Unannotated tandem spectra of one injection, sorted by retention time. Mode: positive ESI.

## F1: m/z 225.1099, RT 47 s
mz	I
81.0537	11
84.0854	10
105.0297	12
111.0148	9
124.0372	8
126.0527	14
146.0578	11
154.0903	10
161.0604	10
162.0930	7
168.1421	12
179.1217	7
187.0835	9
189.1681	9
206.0546	8
206.0847	10
206.1268	9
207.0665	7
207.1308	8
207.1501	8
215.0337	7
225.1134	100

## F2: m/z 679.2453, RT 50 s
mz	I
167.0743	4
184.0621	4
204.0701	3
316.0989	3
322.8208	4
337.1025	71
338.1054	9
365.1385	100
366.0208	4
366.0940	4
366.1378	40
396.2509	3
397.0816	5
412.0399	4
497.4810	4
502.3112	3
523.5454	4

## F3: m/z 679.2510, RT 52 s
mz	I
287.0474	4
337.1045	60
338.1040	10
339.1473	3
346.1460	4
365.0842	9
365.1365	100
366.1368	27
367.1488	3
408.0429	3
439.7227	4
564.6139	3

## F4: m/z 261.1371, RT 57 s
mz	I
86.0974	5
107.0831	3
130.0503	10
132.1007	11
133.1032	3
143.1083	17
146.0081	4
167.0722	5
171.0887	11
180.0911	37
181.0918	8
183.0945	4
197.1226	5
198.1098	15
199.0616	4
217.0783	7
220.0943	3
243.0271	5
244.1171	6
245.1117	6
251.1162	4
261.1331	100

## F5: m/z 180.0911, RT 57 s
mz	I
83.0498	5
110.0613	4
121.0721	6
124.9933	7
125.0950	9
127.0487	6
141.0230	5
143.1114	12
144.0601	6
145.0159	4
150.0875	14
150.9922	6
151.0506	10
151.9698	7
159.0317	5
162.0813	7
171.0343	5
171.0862	100
172.0703	6
174.8253	6
180.0911	64

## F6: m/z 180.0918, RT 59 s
mz	I
83.0513	5
83.0726	3
84.0772	4
98.9858	3
118.0496	4
120.0790	5
124.0508	4
127.0039	6
127.0519	8
131.0065	3
132.0606	4
135.0508	4
143.1095	14
150.0506	3
157.9709	7
163.0279	4
166.0311	5
170.9831	4
171.0851	100
172.0646	3
173.0510	9
180.0901	77

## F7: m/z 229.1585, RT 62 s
mz	I
86.0970	33
97.0285	4
107.0539	3
116.0696	79
117.0719	9
117.9341	4
118.9641	4
145.9308	3
147.0519	6
149.0572	39
150.0651	6
163.9490	4
182.0798	3
183.1044	4
194.1555	4
196.0210	4
208.0534	3
210.0879	4
211.0978	3
212.1673	8
213.0857	3
229.1555	100

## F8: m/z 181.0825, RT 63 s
mz	I
97.9647	4
105.0322	7
107.0914	6
109.0668	4
110.9561	4
115.0405	6
123.0413	6
125.0969	5
136.1140	6
137.0576	4
141.0517	4
141.9409	4
141.9577	4
144.0601	8
165.0894	5
181.0830	100

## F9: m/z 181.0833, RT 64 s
mz	I
86.8624	8
95.9754	5
99.0441	7
109.0529	4
113.9528	5
123.0403	7
137.0621	7
139.9611	5
141.9602	11
157.9711	4
158.0163	8
159.9717	7
163.0520	5
165.0833	4
170.0373	8
171.0815	7
174.0606	7
179.0031	10
181.0819	100

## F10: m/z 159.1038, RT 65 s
mz	I
81.0690	6
95.0482	16
96.0900	7
97.0624	13
106.9837	12
114.0759	11
116.9758	8
118.0904	15
123.0815	16
125.0013	27
128.9490	7
132.9547	7
141.0906	100
143.0068	6
148.0473	10
153.0057	9

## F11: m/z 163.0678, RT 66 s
mz	I
93.0202	20
105.0343	100
106.0338	20
109.0705	20
111.0163	24
126.9669	10
131.0441	17
135.0310	15
139.9072	19

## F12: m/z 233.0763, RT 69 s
mz	I
77.0398	5
105.0317	4
124.9930	5
145.9765	4
165.0073	4
166.1289	5
172.0119	5
172.0726	8
179.0347	5
179.1102	4
181.0490	5
189.0043	4
189.0765	4
196.0764	4
197.0179	8
205.9376	4
209.0668	12
212.0621	11
221.0669	10
222.0722	4
224.0409	4
233.0782	100

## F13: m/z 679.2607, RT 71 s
mz	I
337.1039	40
365.1364	100
366.1376	16
367.1375	4

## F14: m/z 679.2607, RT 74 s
mz	I
190.0179	3
272.2941	3
337.0514	5
337.1018	53
338.1147	7
365.1350	100
366.1422	17
392.7628	4
395.0336	3
443.5281	3
582.0052	3

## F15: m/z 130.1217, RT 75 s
mz	I
84.0694	5
84.0815	6
88.9510	5
95.0851	12
101.0562	5
102.0651	4
116.9880	4
121.9502	7
128.0677	10
130.1226	100

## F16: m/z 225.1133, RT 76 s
mz	I
105.0397	16
109.0661	9
110.0566	10
111.0822	11
111.9805	14
113.0587	11
130.0840	11
131.0032	13
149.0571	9
165.1012	9
166.0807	10
166.1240	9
179.1036	9
181.1356	10
197.1307	12
200.9467	9
202.0139	10
204.9686	9
207.0953	9
209.1568	11
223.0908	9
225.1101	100

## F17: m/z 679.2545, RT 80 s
mz	I
228.0210	3
259.8088	4
260.0735	3
289.0509	4
307.9789	4
337.1049	50
337.1901	3
338.1112	7
339.1107	4
365.1355	100
366.1405	26
367.1342	5
452.0576	3
492.0506	3
503.4413	3
591.1575	3
599.9753	3

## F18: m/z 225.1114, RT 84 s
mz	I
80.0225	6
96.0422	8
105.0358	7
111.0788	8
112.9713	6
120.0822	7
124.0468	10
126.0525	14
136.9341	10
142.9606	9
165.0923	15
166.1256	14
168.0327	5
169.0711	8
172.9505	9
179.0346	8
188.1025	9
189.1225	7
199.0312	7
204.1303	6
212.9713	6
225.1087	100

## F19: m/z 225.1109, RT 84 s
mz	I
105.0324	4
106.0368	4
121.0271	3
121.0677	3
130.0741	4
141.0092	3
141.0970	5
149.0390	3
151.0323	3
154.0587	6
159.9725	3
179.9515	3
179.9864	4
184.9471	4
185.9796	3
200.9655	3
201.9865	3
207.0608	3
209.1586	5
210.2682	5
223.0538	3
225.1097	100

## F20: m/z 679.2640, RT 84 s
mz	I
75.0701	3
337.1046	54
338.1047	10
365.1383	100
366.0886	4
366.1421	30
367.1413	6
368.1441	3
434.0002	4
533.8933	3
567.0164	3

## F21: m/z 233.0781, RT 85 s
mz	I
105.0307	4
115.0557	3
130.0684	3
146.0680	5
151.0166	3
158.1169	4
163.0243	5
169.0323	5
172.0995	3
186.1461	3
188.0737	18
197.0045	3
205.0872	4
209.0282	4
213.0630	5
214.1017	3
215.0246	10
217.1067	3
217.1663	4
221.0441	4
221.0898	4
233.0779	100

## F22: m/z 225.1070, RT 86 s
mz	I
105.0321	16
112.0868	9
123.0423	5
149.0947	5
154.9457	4
155.1013	4
160.0784	5
167.8464	4
171.0321	5
177.1240	4
181.0423	3
182.0314	3
183.0776	5
191.0644	4
192.1503	5
204.0876	5
205.0727	4
206.0513	4
207.1079	4
208.1393	3
215.0178	4
225.1098	100

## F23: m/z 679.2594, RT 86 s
mz	I
262.7962	3
337.1040	54
338.1082	4
365.1353	100
366.1375	24
367.1307	3
387.0502	3
465.2800	3

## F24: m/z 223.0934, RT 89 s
mz	I
105.0312	11
107.0395	7
113.9657	5
120.0462	4
125.0578	3
127.0330	4
131.9680	3
147.0517	6
158.0629	4
159.9651	8
165.0703	3
165.0966	3
166.1192	3
170.1114	4
177.0324	5
177.1083	5
183.9586	5
205.0514	4
210.1511	3
211.0396	4
215.0243	5
223.0921	100

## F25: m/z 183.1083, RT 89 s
mz	I
93.0752	21
95.0884	22
97.0635	27
97.9673	12
99.0484	15
109.0921	12
112.1142	13
113.9642	49
123.0848	21
124.0746	20
125.0589	38
125.9848	14
131.9723	26
137.0967	16
137.1380	13
141.9552	13
159.0498	15
159.9715	100
162.0456	13
165.0902	33
166.0959	15
177.9792	14

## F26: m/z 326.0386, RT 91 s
mz	I
74.9731	10
164.0744	10
183.0749	12
184.1372	9
211.1440	10
229.0172	10
232.0271	11
233.0380	15
246.0134	14
249.0050	13
258.0657	11
259.1100	9
260.0198	21
261.0317	10
279.9893	15
295.0211	18
297.1246	12
306.1000	10
308.0145	23
315.1277	11
324.2082	15
326.0381	100

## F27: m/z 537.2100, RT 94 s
mz	I
223.0940	7
224.0991	4
225.1113	14
337.1053	100
338.1088	17
339.1106	4

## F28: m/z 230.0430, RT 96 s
mz	I
93.0695	7
117.0659	7
123.0707	6
137.1354	7
143.1097	5
153.0534	14
161.0167	6
167.0664	18
169.0489	9
174.0860	7
185.0665	8
186.9821	8
188.0026	8
190.0864	8
190.9672	10
202.0147	7
211.1326	6
228.0022	6
230.0413	100

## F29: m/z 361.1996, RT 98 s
mz	I
77.0365	5
95.0479	5
105.0350	10
130.1235	5
163.0751	100
164.0753	5
186.1071	5
200.1286	16
215.0416	5
218.1425	6
220.0519	5
228.0678	5
303.1176	4
307.1663	10
308.1945	5
309.1752	8
325.1757	11
327.1455	5
331.1080	5
343.1850	11
346.1411	5
361.1979	13

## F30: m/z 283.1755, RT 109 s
mz	I
89.0589	100
105.0328	62
124.0831	24
133.0871	89
143.1189	47
160.9925	31
161.0810	42
168.8422	26
171.1485	25
172.1054	25
190.1448	29
193.1296	30
195.1191	28
208.1374	28
215.0208	34
219.0476	32
225.1112	40
237.0100	32
238.0791	59
255.1045	25
265.1598	44
267.1549	55

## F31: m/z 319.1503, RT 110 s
mz	I
120.0927	7
123.0476	16
132.0425	10
147.0088	7
149.0617	8
150.0555	10
173.1649	8
200.1420	10
201.0975	7
202.0695	8
204.0525	8
213.0509	7
215.1408	7
231.0657	9
247.1023	10
259.1145	34
260.1116	11
277.1250	75
302.1270	19
317.1479	9
317.2048	14
319.1497	100

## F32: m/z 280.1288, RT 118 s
mz	I
98.9755	6
119.0632	7
122.0919	10
134.0606	13
137.0717	8
142.9990	12
149.0720	14
152.0658	10
165.0660	41
167.0849	9
177.0033	8
195.1113	7
196.0474	8
197.0770	8
236.1440	8
259.0435	15
259.0723	17
263.9628	7
268.0703	86
277.0504	9
277.0750	10
280.1294	100

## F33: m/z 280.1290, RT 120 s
mz	I
105.0309	3
117.0651	3
119.0616	7
124.0734	3
134.0570	3
149.0726	9
150.0561	8
152.0679	4
154.0844	5
164.0396	3
165.0650	30
167.0832	3
181.0480	3
185.0816	4
188.0724	3
205.0523	4
219.0650	4
236.1405	9
237.1466	3
268.0745	3
277.0532	3
280.1286	100

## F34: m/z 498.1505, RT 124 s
mz	I
115.0402	5
127.0387	3
133.0499	4
153.0564	8
154.0618	7
170.0564	4
182.0581	4
185.0808	100
186.0882	9
194.0549	4
197.0756	4
209.0795	14
210.0912	3
227.0924	11
251.0935	6
281.1003	12
317.0838	6
317.1187	8
337.1066	4
347.1333	5
453.1382	3
498.1510	26

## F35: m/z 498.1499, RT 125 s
mz	I
115.0400	6
125.0595	4
133.0470	7
153.0564	12
154.0638	6
170.0602	6
178.0610	4
185.0352	5
185.0814	100
186.0855	7
194.0542	5
197.0791	6
209.0810	19
227.0901	16
251.0963	6
268.0650	4
281.1025	11
317.1217	4
329.1241	4
337.1071	6
496.2000	4
498.1474	24

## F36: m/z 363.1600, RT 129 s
mz	I
105.0304	23
106.0367	20
125.0789	19
130.0489	24
163.0742	100
164.0762	33
188.0730	16
189.0919	16
207.0638	17
210.0954	26
211.0395	19
211.0757	26
217.1531	22
241.0564	17
246.1347	28
259.0820	17
282.0750	18
318.0660	17
323.0935	19
361.1192	34
361.1767	65
361.2305	17

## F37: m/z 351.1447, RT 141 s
mz	I
116.0711	13
167.0836	14
180.0894	12
194.0757	14
196.0810	14
205.0936	15
210.1086	14
211.1075	17
227.1069	14
239.1050	41
255.1012	15
256.1071	18
283.0945	76
303.1152	35
315.1201	100
317.1385	14
331.0711	12
333.1356	66
334.1320	14
349.1071	11
349.1937	13
351.1467	59

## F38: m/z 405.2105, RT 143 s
mz	I
114.1006	9
129.0178	14
167.0700	10
175.0886	9
178.0662	9
179.0698	22
215.0874	12
217.0467	9
227.1774	20
229.1531	10
233.0473	11
251.1234	14
295.2113	10
328.1656	11
329.1068	12
341.0673	10
345.1119	9
347.1684	25
386.2476	12
387.2485	10
403.1672	17
405.2054	100

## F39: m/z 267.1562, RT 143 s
mz	I
84.0820	6
112.9923	4
132.0243	4
134.0696	7
150.1275	5
152.0697	14
158.2003	4
163.0928	4
166.0917	5
167.0754	4
178.0359	8
180.0434	5
196.0997	5
207.1089	4
209.1145	7
209.1359	4
249.1183	7
249.1382	6
250.1381	8
250.1690	8
260.1988	4
267.1559	100

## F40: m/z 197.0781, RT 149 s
mz	I
105.0289	5
107.9460	5
109.0702	6
126.9689	9
128.0573	8
128.9874	10
135.1128	7
137.0405	6
149.0615	7
152.0806	5
153.0951	8
155.0575	5
167.0656	10
167.1159	9
175.0429	8
175.9602	9
181.1161	6
197.0800	100

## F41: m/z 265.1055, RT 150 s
mz	I
86.0979	6
90.0496	5
105.0369	7
121.1001	5
135.0690	6
147.0853	6
150.0785	4
157.0718	5
159.8671	5
175.0651	11
203.0725	4
206.0913	5
207.0969	37
208.1079	10
209.1212	10
210.1227	5
215.0184	5
215.0990	5
247.2456	9
248.1672	5
249.1488	7
265.1041	100

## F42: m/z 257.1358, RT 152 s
mz	I
93.0704	11
95.0825	11
105.0341	6
119.0833	7
120.0804	7
125.0966	7
126.0897	7
134.0980	9
153.0491	8
160.0667	9
163.0767	12
200.1638	11
202.0350	7
211.1369	8
221.1586	7
227.1207	8
234.0609	9
238.0882	8
239.0989	8
240.1543	9
249.0578	7
257.1379	100

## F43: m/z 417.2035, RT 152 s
mz	I
105.0403	13
123.0417	34
160.1048	14
166.0809	14
167.1100	16
207.1232	17
233.0759	24
235.1419	16
236.1266	55
249.0744	16
253.1561	29
254.1575	15
258.1431	19
259.0823	16
273.1244	23
285.0925	16
303.0847	13
330.1224	14
398.1472	18
401.6638	13
415.2538	13
417.2069	100

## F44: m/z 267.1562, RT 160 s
mz	I
137.0953	5
141.0904	4
150.0517	4
160.0554	4
175.1016	4
187.0757	7
190.0970	4
194.0545	5
195.0966	4
197.0894	4
211.0843	5
215.0244	6
221.0839	4
234.0750	4
249.1160	9
250.0470	6
251.0627	6
251.1061	5
251.1796	8
265.1324	6
265.1874	4
267.1562	100

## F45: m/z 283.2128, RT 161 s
mz	I
105.0328	4
112.0871	87
113.0934	3
121.0261	8
123.0415	6
137.0955	4
150.0788	3
156.0064	4
160.0811	4
179.0083	5
183.0977	4
209.1133	3
219.1328	3
223.1057	4
225.1172	4
241.1012	3
244.0795	3
252.1459	3
255.1309	3
265.1415	5
267.1539	4
283.2150	100

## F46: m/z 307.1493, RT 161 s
mz	I
112.0880	6
113.0616	7
121.1013	6
124.0723	7
147.0800	6
149.0050	6
169.0786	6
176.0712	7
182.0837	7
183.0464	8
206.1175	7
227.1897	6
230.0355	10
249.1150	7
259.1386	6
288.0533	6
288.0940	7
295.0792	7
300.7989	10
305.1539	15
305.2142	10
307.1521	100

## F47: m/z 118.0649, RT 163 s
mz	I
91.0556	2
118.0655	100

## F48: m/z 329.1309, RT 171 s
mz	I
121.0145	9
127.0869	9
149.0595	100
150.0555	10
167.0381	9
183.1346	11
197.0116	11
203.0623	14
207.0679	11
207.1334	8
247.0826	16
264.1595	9
278.9278	9
283.1238	22
285.0982	9
301.1302	26
302.1375	16
313.1010	9
318.1596	10
319.0937	10
327.1622	8
327.2167	15

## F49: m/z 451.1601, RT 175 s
mz	I
89.0597	6
130.0697	8
151.0323	6
164.0500	6
167.1527	5
174.0770	6
196.8865	6
208.0977	6
209.1048	6
240.1567	6
247.0659	6
283.1367	6
293.0927	6
295.2372	6
299.1323	9
318.1013	6
337.0928	7
381.1105	6
385.6548	6
448.2315	7
449.2407	6
451.1593	100

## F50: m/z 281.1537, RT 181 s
mz	I
98.9788	6
99.0467	6
107.0490	100
108.0493	6
120.0817	11
133.0656	72
134.0706	11
147.0808	37
148.0876	6
159.0840	8
161.0904	13
177.0092	19
185.0496	8
187.1117	46
188.1203	7
213.0195	7
225.0443	10
259.0999	9
261.1420	6
265.2003	6
268.0965	59
281.1522	56

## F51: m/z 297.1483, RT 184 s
mz	I
123.0471	16
133.0621	30
145.0631	20
179.0839	14
181.0634	17
183.0763	17
191.0879	17
211.0744	38
218.1079	14
219.0815	29
223.0760	14
237.0910	47
250.0935	15
251.1080	23
255.0843	15
261.1256	43
262.1273	22
278.1739	14
279.1394	100
280.1429	48
295.1956	13
297.1445	95

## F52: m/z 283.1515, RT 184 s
mz	I
111.0472	9
112.0869	7
123.0439	11
155.0029	7
161.0426	7
165.0658	8
176.0838	7
177.9175	6
187.0800	8
187.1087	7
190.1352	8
195.0200	7
213.1400	7
233.0436	6
249.0886	7
251.1786	7
263.2113	7
264.1738	8
265.1916	11
272.1220	7
280.1176	8
283.1505	100

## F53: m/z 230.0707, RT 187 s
mz	I
77.0385	2
89.0607	2
95.0500	2
105.0330	61
106.0370	7
145.0188	3
149.0603	23
150.0634	20
160.9924	6
163.0295	3
179.0004	13
181.0373	7
197.0122	24
207.0550	4
212.1044	3
215.0222	30
216.0290	2
225.0670	5
230.0702	100

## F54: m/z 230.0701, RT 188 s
mz	I
77.0384	2
105.0335	60
106.0378	5
149.0591	18
150.0635	15
160.9924	6
163.0275	3
179.0002	11
181.0384	5
197.0118	19
207.0530	6
212.0991	4
215.0227	25
216.0216	3
225.0626	5
230.0704	100

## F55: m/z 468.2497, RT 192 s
mz	I
180.1023	4
211.1242	14
212.1343	7
213.1344	3
225.1435	8
226.1473	5
233.0768	6
269.1281	7
270.1377	7
271.1410	9
283.1471	4
285.1594	34
286.1660	4
299.1724	3
343.1659	21
344.1738	92
345.1751	27
346.1811	5
465.2555	4
466.2284	4
466.2831	4
468.2508	100

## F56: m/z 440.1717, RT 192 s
mz	I
95.0847	5
144.0824	4
174.0635	5
175.0770	5
177.1125	5
179.0817	4
181.0529	7
194.0818	6
220.0708	4
231.1003	19
233.0779	100
234.0776	11
239.0920	4
273.1546	8
295.1331	5
301.1043	11
319.1549	14
371.1348	4
375.1284	6
381.1626	4
437.2498	6
438.2596	5

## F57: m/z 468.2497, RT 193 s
mz	I
89.0608	8
133.0875	9
177.1193	5
211.1216	8
212.1330	9
224.1306	5
225.1460	4
226.1410	5
233.0795	4
261.1039	6
269.1264	9
271.1429	9
283.1446	5
284.1469	4
285.1602	29
286.1627	7
343.1660	19
344.1728	100
345.1768	25
462.2787	4
466.2863	6
468.2496	90

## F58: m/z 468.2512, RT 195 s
mz	I
110.0704	5
156.0754	7
157.0810	3
197.1057	4
211.1230	14
212.1298	8
225.1407	6
269.1293	3
270.1360	9
271.1466	4
283.1459	6
284.1491	3
285.1598	29
286.1644	8
343.1661	22
344.1144	3
344.1723	93
345.1745	23
447.0984	3
468.2496	100

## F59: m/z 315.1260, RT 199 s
mz	I
105.0325	7
107.0492	32
133.0656	6
149.0596	100
150.0638	14
187.1090	5
279.1390	4
281.1549	7

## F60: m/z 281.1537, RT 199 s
mz	I
107.0489	89
108.0516	6
121.0639	13
123.0432	6
133.0661	68
134.0648	6
135.0807	6
145.0682	15
147.0801	70
148.0827	8
161.0974	18
187.1107	62
188.1134	13
196.0759	6
211.0788	9
225.0457	8
225.0905	6
262.1412	14
263.1444	6
277.1001	7
279.1583	6
281.1513	100

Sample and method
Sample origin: Homo sapiens
Mass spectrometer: maXis
Material: feces
Data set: Danone fermentation study
